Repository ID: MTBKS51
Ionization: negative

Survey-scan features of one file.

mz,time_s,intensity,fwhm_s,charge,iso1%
151.873,681,9.1e0,10,-,-
125.869,681,3.1e1,2,-,-
157.863,681,7.9e0,4,-,-
122.889,681,7.1e0,5,-,-
113.923,681,4.1e0,6,-,-
160.840,682,3.2e1,13,-,-
172.827,682,2.6e1,9,-,-
311.154,682,6.1e0,5,-,-
118.991,682,6.0e0,4,-,-
171.888,682,3.2e0,5,-,-
162.841,682,3.0e1,6,-,-
173.866,683,1.3e1,5,-,-
151.880,683,9.1e0,4,-,-
112.978,683,8.1e0,3,-,-
200.853,683,7.1e0,8,-,-
195.804,683,2.6e1,4,-,-
199.854,685,1.5e1,4,-,-
127.871,685,1.9e1,4,-,-
100.928,686,2.8e1,14,-,-
405.256,686,1.9e1,4,-,-
146.933,686,7.1e0,7,-,-
100.932,686,2.5e1,12,-,-
112.985,686,8.1e0,6,-,-
207.830,687,1.3e1,3,-,-
101.933,687,9.1e0,7,-,-
656.649,687,4.1e0,3,-,-
127.868,689,2.1e1,4,-,-
297.150,689,2.1e1,3,-,-
123.897,689,5.1e0,3,-,-
172.826,689,2.1e1,5,-,-
103.917,689,8.1e0,9,-,-
160.843,690,2.5e1,5,-,-
117.923,690,2.4e1,3,-,-
128.923,690,5.1e0,4,-,-
205.837,690,1.1e1,4,-,-
180.856,690,9.1e0,4,-,-
208.822,691,8.1e0,4,-,-
183.010,691,1.2e1,8,-,-
162.976,691,1.2e1,6,-,-
178.981,691,9.1e0,6,-,-
125.927,692,1.7e1,13,-,-
122.889,692,7.1e0,4,-,-
145.926,693,1.0e1,5,-,-
134.985,693,9.1e0,13,-,-
112.980,693,7.3e0,5,-,-
146.936,693,1.0e1,6,-,-
113.927,693,6.1e0,4,-,-
324.761,693,4.1e0,6,-,-
197.805,694,3.6e1,9,-,-
176.838,694,5.9e0,4,-,-
195.810,694,2.5e1,3,-,-
135.897,694,8.1e0,5,-,-
325.176,694,7.1e0,2,-,-
170.829,695,2.4e1,12,-,-
405.261,695,2.1e1,10,-,-
266.146,695,1.2e1,5,-,-
118.990,695,9.7e0,4,-,-
153.867,695,9.1e0,5,-,-
485.273,696,1.6e1,9,-,-
172.862,696,1.1e1,5,-,-
206.818,696,5.1e0,7,-,-
125.871,696,3.0e1,15,-,-
178.973,696,9.1e0,4,-,-
134.891,699,2.8e1,23,-,-
160.838,699,2.8e1,6,-,-
127.868,699,2.1e1,12,-,-
199.851,699,1.0e1,3,-,-
118.917,699,9.3e0,3,-,-
118.995,699,5.2e0,5,-,-
161.844,700,8.1e0,5,-,-
172.830,700,2.1e1,5,-,-
101.923,700,6.1e0,3,-,-
128.923,700,4.1e0,6,-,-
297.152,701,1.8e1,4,-,-
311.156,701,1.5e1,5,-,-
112.981,701,9.2e0,7,-,-
208.818,701,5.1e0,4,-,-
207.827,701,9.1e0,5,-,-
266.137,701,6.1e0,4,-,-
161.860,702,1.7e1,3,-,-
206.821,702,7.1e0,4,-,-
123.901,702,6.1e0,6,-,-
137.007,703,3.0e1,10,-,-
405.252,703,2.0e1,5,-,-
103.916,703,7.1e0,4,-,-
143.991,703,7.1e0,6,-,-
162.979,704,1.2e1,10,-,-
134.981,704,7.6e0,7,-,-
197.805,704,3.7e1,10,-,-
485.261,704,1.2e1,3,-,-
199.802,705,1.6e1,11,-,-
141.864,706,1.6e1,7,-,-
173.869,706,1.0e1,7,-,-
164.835,706,8.1e0,4,-,-
162.836,706,2.8e1,3,-,-
163.834,706,8.3e0,5,-,-
170.830,707,2.4e1,5,-,-
199.802,707,1.6e1,11,-,-
143.862,707,8.3e0,11,-,-
160.838,707,3.3e1,5,-,-
112.986,708,1.2e1,2,-,-
266.154,708,9.1e0,3,-,-
200.854,709,8.1e0,4,-,-
153.871,709,7.5e0,3,-,-
486.276,709,6.1e0,5,-,-
125.925,710,2.1e1,3,-,-
102.949,710,1.5e1,6,-,-
205.841,710,1.0e1,8,-,-
117.928,710,2.3e1,6,-,-
145.924,710,1.1e1,6,-,-
118.989,710,8.0e0,9,-,-
125.870,711,3.2e1,16,-,-
112.980,711,1.0e1,6,-,-
183.009,711,1.0e1,4,-,-
206.826,712,6.1e0,2,-,-
118.992,712,5.1e0,7,-,-
486.271,713,1.1e1,3,-,-
153.867,713,9.1e0,9,-,-
162.839,713,2.4e1,10,-,-
206.963,714,1.3e1,4,-,-
146.930,715,1.0e1,3,-,-
272.781,715,6.1e0,4,-,-
178.976,716,1.1e1,6,-,-
137.004,716,3.4e1,10,-,-
195.809,716,3.3e1,12,-,-
117.925,716,2.8e1,26,-,-
100.934,717,2.3e1,4,-,-
102.945,717,2.3e1,6,-,-
118.921,717,5.1e0,4,-,-
114.934,718,1.0e1,5,-,-
405.255,718,2.3e1,4,-,-
137.009,719,3.2e1,6,-,-
197.804,719,3.1e1,9,-,-
183.012,719,1.4e1,3,-,-
681.418,719,6.1e0,4,-,-
151.874,719,6.0e0,4,-,-
141.868,719,1.4e1,4,-,-
172.865,720,7.1e0,5,-,-
172.827,721,2.5e1,15,-,-
216.856,721,7.3e0,6,-,-
160.839,721,2.3e1,4,-,-
178.859,721,7.1e0,6,-,-
134.986,721,7.1e0,5,-,-
103.918,722,8.1e0,4,-,-
118.993,722,5.1e0,3,-,-
113.922,722,4.7e0,8,-,-
134.890,723,2.7e1,14,-,-
102.949,723,1.3e1,5,-,-
100.929,723,3.0e1,38,-,-
127.867,723,1.7e1,4,-,-
114.931,724,1.5e1,3,-,-
214.857,724,5.1e0,3,-,-
160.843,725,2.7e1,3,-,-
265.141,725,1.9e1,4,-,-
178.973,725,1.3e1,5,-,-
157.858,725,1.0e1,3,-,-
309.169,725,8.1e0,5,-,-
135.894,725,6.1e0,6,-,-
153.872,726,9.1e0,6,-,-
172.829,726,2.9e1,12,-,-
216.848,726,1.2e1,3,-,-
134.980,726,1.0e1,5,-,-
137.004,727,3.7e1,10,-,-
297.155,727,7.6e0,3,-,-
129.862,728,5.1e0,4,-,-
101.933,729,8.1e0,9,-,-
206.965,729,1.2e1,6,-,-
265.141,729,1.1e1,4,-,-
134.986,729,9.1e0,4,-,-
405.254,730,2.2e1,5,-,-
164.846,730,8.6e0,5,-,-
125.873,730,3.2e1,6,-,-
199.798,730,1.5e1,3,-,-
103.920,730,8.1e0,5,-,-
157.864,730,7.1e0,3,-,-
123.901,731,5.1e0,4,-,-
195.809,731,2.6e1,4,-,-
127.867,731,1.6e1,11,-,-
137.007,732,2.7e1,9,-,-
178.971,732,8.1e0,3,-,-
486.269,732,7.1e0,5,-,-
313.093,733,1.5e1,13,-,-
159.863,733,9.1e0,4,-,-
187.967,733,7.1e0,4,-,-
199.849,734,1.5e1,4,-,-
486.284,734,1.0e1,4,-,-
118.991,734,9.7e0,11,-,-
101.927,734,7.1e0,5,-,-
183.011,735,1.0e1,5,-,-
112.986,735,1.2e1,7,-,-
180.860,735,7.2e0,5,-,-
153.869,736,1.2e1,6,-,-
146.936,736,9.0e0,3,-,-
114.930,736,1.5e1,10,-,-
197.802,737,2.8e1,8,-,-
407.249,737,5.1e0,5,-,-
197.806,737,3.2e1,4,-,-
160.840,737,2.6e1,12,-,-
162.977,738,1.3e1,6,-,-
102.946,739,1.7e1,5,-,-
170.831,740,3.0e1,15,-,-
200.850,740,6.1e0,5,-,-
100.932,740,2.7e1,4,-,-
117.926,741,2.6e1,22,-,-
141.862,741,1.1e1,3,-,-
137.005,741,3.3e1,6,-,-
112.982,741,1.0e1,3,-,-
197.807,742,3.4e1,3,-,-
195.811,742,2.3e1,7,-,-
313.097,742,2.1e1,5,-,-
127.870,743,1.7e1,7,-,-
174.825,743,1.3e1,5,-,-
170.828,744,3.1e1,4,-,-
171.878,744,5.1e0,5,-,-
125.871,744,2.1e1,13,-,-
199.851,744,2.1e1,2,-,-
101.936,744,6.1e0,4,-,-
197.804,745,3.4e1,6,-,-
172.827,745,2.1e1,5,-,-
102.949,745,1.8e1,7,-,-
146.936,746,8.1e0,4,-,-
125.874,748,2.4e1,8,-,-
311.162,748,3.5e1,6,-,-
164.838,748,9.1e0,4,-,-
155.861,748,4.1e0,4,-,-
134.892,749,3.3e1,17,-,-
136.892,749,2.0e1,6,-,-
101.925,749,8.1e0,3,-,-
265.129,749,6.1e0,6,-,-
199.848,750,1.9e1,6,-,-
216.851,750,1.3e1,6,-,-
183.016,750,8.1e0,5,-,-
153.871,750,6.1e0,4,-,-
145.929,750,5.1e0,5,-,-
405.260,751,2.5e1,18,-,-
162.980,751,1.3e1,4,-,-
199.800,751,1.8e1,7,-,-
125.925,752,1.5e1,9,-,-
112.986,752,1.0e1,10,-,-
174.823,753,1.3e1,4,-,-
325.178,753,1.1e1,4,-,-
123.901,753,8.1e0,5,-,-
102.946,753,1.4e1,7,-,-
168.834,754,2.3e1,13,-,-
159.869,754,1.3e1,5,-,-
637.125,754,5.1e0,5,-,-
485.284,754,4.1e1,5,-,-
134.894,754,2.5e1,4,-,-
216.849,755,9.1e0,5,-,-
206.971,755,1.2e1,9,-,-
713.186,755,6.1e0,3,-,-
176.819,755,4.1e0,3,-,-
134.987,756,8.1e0,5,-,-
160.838,758,1.8e1,7,-,-
151.870,758,6.1e0,5,-,-
118.995,758,1.4e1,3,-,-
118.927,758,1.1e1,14,-,-
137.007,759,3.5e1,13,-,-
112.981,759,8.1e0,5,-,-
353.203,759,6.3e0,5,-,-
173.868,759,5.8e0,7,-,-
197.809,759,4.0e1,3,-,-
170.833,759,3.9e1,7,-,-
146.931,759,8.2e0,9,-,-
683.455,759,4.1e0,5,-,-
172.829,760,3.4e1,21,-,-
168.837,760,3.1e1,5,-,-
102.941,760,1.7e1,8,-,-
127.868,760,1.5e1,12,-,-
113.924,760,1.0e1,5,-,-
163.858,760,8.1e0,4,-,-
326.180,760,4.1e0,5,-,-
199.803,761,1.4e1,4,-,-
272.787,761,6.1e0,8,-,-
406.261,762,7.1e0,5,-,-
122.892,762,5.1e0,7,-,-
103.916,762,5.1e0,3,-,-
162.840,762,2.2e1,5,-,-
136.886,762,1.5e1,2,-,-
143.862,762,6.5e0,5,-,-
137.005,763,2.9e1,27,-,-
160.842,763,2.6e1,23,-,-
165.850,764,7.1e0,5,-,-
313.095,764,1.2e1,7,-,-
114.929,764,1.1e1,7,-,-
162.984,764,9.1e0,5,-,-
136.892,765,1.7e1,3,-,-
135.892,765,6.1e0,5,-,-
113.932,765,6.0e0,5,-,-
707.443,765,5.1e0,4,-,-
173.884,765,4.1e0,3,-,-
159.866,765,1.1e1,6,-,-
123.901,765,6.4e0,9,-,-
170.834,766,3.2e1,9,-,-
162.978,766,1.2e1,9,-,-
217.865,766,6.1e0,3,-,-
183.007,767,1.5e1,11,-,-
103.915,767,6.1e0,4,-,-
170.830,768,3.5e1,12,-,-
199.804,768,1.9e1,4,-,-
155.868,768,6.7e0,4,-,-
297.133,768,3.0e0,4,-,-
125.926,768,1.6e1,2,-,-
326.753,768,5.1e0,4,-,-
125.869,770,2.1e1,7,-,-
199.847,770,1.6e1,7,-,-
127.866,770,1.4e1,5,-,-
174.829,770,1.3e1,4,-,-
207.831,770,8.1e0,7,-,-
117.927,771,2.9e1,11,-,-
168.835,771,2.4e1,25,-,-
141.862,771,7.1e0,4,-,-
406.266,772,9.6e0,4,-,-
405.258,772,3.2e1,5,-,-
125.928,773,2.1e1,5,-,-
134.890,773,3.4e1,15,-,-
197.808,773,2.7e1,6,-,-
159.865,774,1.7e1,5,-,-
486.287,774,1.5e1,6,-,-
310.166,774,5.1e0,4,-,-
325.180,774,1.6e1,6,-,-
144.919,774,1.0e1,6,-,-
169.893,775,5.1e0,5,-,-
137.896,775,4.1e0,4,-,-
405.250,775,2.2e1,5,-,-
163.855,775,1.5e1,6,-,-
216.851,775,1.2e1,5,-,-
145.927,775,9.2e0,3,-,-
136.887,777,1.8e1,8,-,-
134.889,777,2.9e1,7,-,-
164.836,777,1.5e1,9,-,-
174.829,778,1.7e1,6,-,-
293.171,778,6.4e0,3,-,-
118.900,778,6.9e0,3,-,-
170.831,779,4.1e1,23,-,-
146.932,779,8.1e0,3,-,-
153.867,779,8.1e0,4,-,-
309.169,779,2.5e1,10,-,-
157.934,780,4.1e0,4,-,-
172.829,780,3.7e1,7,-,-
199.849,780,2.0e1,8,-,-
112.980,780,9.3e0,4,-,-
178.860,780,7.7e0,5,-,-
118.989,780,7.1e0,10,-,-
151.873,781,4.1e0,4,-,-
486.277,781,2.2e1,5,1,32
486.286,782,2.0e1,4,-,-
100.930,782,3.6e1,6,-,-
199.794,782,1.2e1,4,-,-
138.874,782,4.1e0,5,-,-
135.893,783,5.4e0,8,-,-
339.176,783,5.1e0,5,-,-
134.894,783,2.9e1,4,-,-
113.919,783,5.1e0,3,-,-
102.925,783,4.1e0,3,-,-
125.926,784,2.0e1,3,-,-
161.862,784,1.2e1,4,-,-
299.252,784,9.3e0,9,-,-
313.101,784,4.1e0,4,-,-
172.828,784,2.9e1,6,-,-
101.932,784,8.8e0,4,-,-
279.155,784,5.1e0,6,-,-
206.968,785,9.1e0,4,-,-
203.835,785,3.0e0,5,-,-
102.946,785,1.8e1,7,-,-
197.809,786,2.4e1,4,-,-
405.255,786,2.6e1,6,-,-
162.983,786,7.1e0,5,-,-
163.868,787,9.1e0,6,-,-
162.840,788,1.7e1,4,-,-
123.896,788,7.2e0,6,-,-
172.823,788,2.8e1,4,-,-
187.963,788,3.0e0,4,-,-
117.925,789,3.4e1,37,-,-
101.930,789,2.0e1,4,-,-
112.985,789,1.1e1,3,-,-
114.935,790,1.5e1,9,-,-
141.867,790,7.1e0,4,-,-
880.405,790,4.1e0,4,-,-
168.833,791,2.7e1,12,-,-
263.160,791,2.7e1,4,-,-
216.860,791,8.1e0,4,-,-
128.929,791,6.8e0,7,-,-
265.144,792,9.1e0,10,-,-
308.742,792,5.1e0,3,-,-
405.261,793,2.9e1,10,-,-
180.854,794,7.1e0,5,-,-
125.871,794,1.6e1,5,-,-
713.140,795,7.1e0,4,-,-
496.730,795,3.0e0,7,-,-
102.945,795,1.0e1,5,-,-
184.860,795,6.1e0,6,-,-
221.837,795,5.1e0,4,-,-
157.862,795,4.1e0,8,-,-
160.836,796,1.4e1,5,-,-
174.870,796,1.4e1,4,-,-
135.892,796,5.1e0,3,-,-
197.805,796,2.4e1,3,-,-
200.849,796,1.3e1,9,-,-
207.847,796,3.9e0,5,-,-
